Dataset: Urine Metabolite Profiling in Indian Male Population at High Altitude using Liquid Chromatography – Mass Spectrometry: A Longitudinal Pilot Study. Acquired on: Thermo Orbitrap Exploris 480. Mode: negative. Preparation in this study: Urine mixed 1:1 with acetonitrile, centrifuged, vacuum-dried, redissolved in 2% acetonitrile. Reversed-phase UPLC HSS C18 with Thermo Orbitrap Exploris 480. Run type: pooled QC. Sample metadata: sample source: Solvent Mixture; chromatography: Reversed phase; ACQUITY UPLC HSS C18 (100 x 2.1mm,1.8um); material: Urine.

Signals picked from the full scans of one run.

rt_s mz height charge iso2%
412 243.123 7.8e7 1 -
412 451.123 2.6e7 - -
412 334.132 2.1e7 - -
413 473.143 8.9e7 1 -
413 387.164 8.2e7 - -
413 325.092 5.5e7 1 -
414 445.206 4.4e7 1 -
414 225.076 3.3e7 - -
414 369.118 2.5e7 - -
414 363.165 2.0e7 - -
414 431.227 1.8e7 1 -
415 339.107 3.2e8 1 -
415 389.090 1.8e8 1 4
415 385.149 3.9e7 1 -
415 217.107 3.1e7 - -
415 505.263 2.8e7 - -
415 285.079 2.6e7 1 -
415 402.157 1.9e7 - -
416 259.027 2.1e8 1 4
416 539.248 1.9e8 1 -
416 453.175 4.6e7 - -
416 477.232 2.7e7 1 52
417 411.201 6.1e7 1 -
417 283.118 4.3e7 1 -
417 403.159 3.2e7 - -
417 383.152 3.0e7 1 -
417 287.149 2.7e7 1 -
418 427.196 1.9e8 1 3
418 401.144 1.5e8 1 -
418 431.190 8.1e7 1 -
418 273.043 5.1e7 1 -
418 393.100 3.5e7 1 -
418 245.138 2.9e7 1 -
418 829.347 2.8e7 1 14
418 201.112 1.9e7 - -
419 199.097 1.0e8 1 -
419 439.159 8.7e7 1 4
419 269.150 6.3e7 - -
419 411.164 2.5e7 1 -
419 453.121 2.1e7 1 -
419 329.069 1.8e7 1 -
420 600.283 4.5e7 1 -
420 363.165 2.0e7 1 -
421 541.263 6.1e7 1 -
422 433.206 5.0e8 1 4
422 317.123 1.5e8 1 2
422 270.134 7.8e7 1 -
422 867.420 2.6e7 1 -
423 198.113 1.6e8 1 -
423 539.248 7.7e7 1 -
423 425.180 3.2e7 1 -
423 423.164 2.0e7 1 -
423 973.461 2.0e7 1 -
424 555.152 3.4e7 1 6
425 201.112 7.7e7 1 -
425 337.092 6.6e7 1 -
425 481.242 4.9e7 1 -
426 267.123 5.5e7 1 -
426 327.144 3.0e7 1 -
426 443.190 2.3e7 1 -
427 343.084 1.4e8 1 4
427 387.164 1.3e8 1 -
427 178.050 6.5e7 - -
427 273.170 4.6e7 1 -
427 179.107 4.0e7 1 -
427 223.097 3.9e7 1 -
427 427.159 2.3e7 1 -
427 237.076 2.2e7 - -
428 429.211 1.1e8 1 3
428 329.105 4.2e7 1 -
428 245.048 3.8e7 1 -
428 453.175 3.7e7 - -
428 331.058 2.2e7 - -
429 383.152 9.8e7 1 37
429 331.084 2.9e7 1 -
430 229.017 7.8e7 1 5
430 213.112 6.0e7 1 -
430 218.081 4.2e7 - -
430 527.211 2.2e7 1 -
431 178.050 6.7e7 - -
431 479.227 3.5e7 - -
431 677.246 2.6e7 1 -
432 243.032 8.7e8 1 5
432 339.107 1.5e8 1 -
432 277.107 6.5e7 1 -
432 505.263 4.9e7 1 8
432 175.024 3.4e7 - -
432 679.222 2.4e7 - -
432 163.076 1.9e7 - -
433 325.128 6.2e7 1 -
433 389.180 5.7e7 1 -
433 411.201 4.3e7 1 -
433 279.123 2.9e7 - -
434 357.100 2.8e7 1 -
434 435.222 1.9e7 - -
435 427.195 1.5e8 1 3
435 467.190 6.6e7 1 -
435 313.164 3.3e7 1 -
435 671.236 2.2e7 - -
435 317.159 2.2e7 1 -
436 200.128 2.3e8 1 -
436 225.112 6.5e7 1 -
436 304.121 5.1e7 1 -
436 413.180 2.9e7 1 -
436 158.118 2.7e7 - -
437 415.196 6.1e7 1 4
437 469.206 3.4e7 1 -
437 283.154 3.1e7 1 -
437 459.222 2.3e7 - -
438 239.001 4.3e7 1 -
438 441.175 1.8e7 1 -
439 341.123 2.0e8 1 2
439 329.159 6.4e7 1 -
439 356.152 5.2e7 1 -
439 331.139 3.0e7 1 -
439 683.253 2.4e7 1 -
440 220.097 5.1e7 1 -
440 275.091 3.6e7 - -
440 213.022 3.1e7 1 -
441 481.206 1.2e8 1 -
441 435.222 9.6e7 1 -
441 613.357 5.5e7 1 8
441 319.139 4.5e7 1 -
441 405.248 1.8e7 1 -
442 175.024 3.4e7 1 -
442 387.164 2.8e7 1 -
442 259.027 2.7e7 1 -
442 685.269 2.2e7 1 -
443 343.138 3.8e8 1 2
443 687.284 8.8e7 1 -
443 249.112 2.0e7 - -
443 385.167 1.9e7 1 -
443 193.035 1.9e7 - -
443 113.024 1.8e7 - -
444 352.084 2.0e8 1 4
444 419.191 4.6e7 1 -
444 675.321 3.3e7 1 -
444 316.121 2.1e7 - -
445 331.175 1.6e8 1 2
445 294.134 5.9e7 - -
445 583.310 5.1e7 1 -
445 495.222 3.4e7 1 -
445 297.181 2.5e7 1 -
445 624.336 1.7e7 1 -
446 511.289 1.6e8 1 5
447 461.237 1.1e8 1 15
447 407.169 7.9e7 1 -
447 429.175 6.6e7 1 -
447 231.032 6.4e7 1 4
447 227.128 4.6e7 1 -
447 271.154 2.3e7 1 -
448 417.211 1.4e8 1 -
448 367.138 5.0e7 1 -
448 215.037 2.8e7 - -
448 227.037 2.8e7 1 -
448 339.180 2.2e7 1 -
448 441.211 1.8e7 1 -
449 222.113 2.8e8 1 -
449 411.201 3.4e7 1 24
449 627.372 1.8e7 1 10
450 345.154 1.4e8 1 -
450 425.180 3.4e7 1 -
450 354.137 3.1e7 1 -
450 423.164 2.8e7 1 34
450 251.128 2.3e7 - -
451 343.175 6.1e7 1 -
451 300.126 2.3e7 1 -
451 330.137 2.0e7 - -
451 359.079 1.9e7 1 -
453 226.144 1.8e7 - -
454 443.154 4.8e8 1 4
454 465.247 3.5e8 1 5
454 409.185 1.3e8 1 -
454 909.409 9.4e7 1 15
454 875.440 5.8e7 1 -
454 853.346 4.9e7 1 13
454 887.315 4.0e7 1 -
454 341.195 1.9e7 1 -
455 931.502 9.7e7 1 20
455 433.206 5.0e7 1 4
455 811.409 3.4e7 1 -
455 835.409 2.3e7 1 17
455 501.224 1.8e7 1 36
456 229.053 1.6e8 1 5
456 487.253 3.7e7 1 -
456 245.138 3.3e7 - -
456 429.211 2.0e7 1 -
456 455.227 1.8e7 1 -
456 333.191 1.8e7 1 -
457 369.154 9.2e7 1 2
457 509.273 7.3e7 1 -
457 197.807 3.8e7 - -
457 389.180 2.8e7 1 -
458 457.206 1.8e7 1 -
459 411.201 5.8e7 1 -
459 345.190 4.6e7 1 -
460 409.185 1.9e8 1 3
460 819.378 1.7e7 - -
461 292.039 9.4e7 1 5
461 495.294 4.9e7 1 -
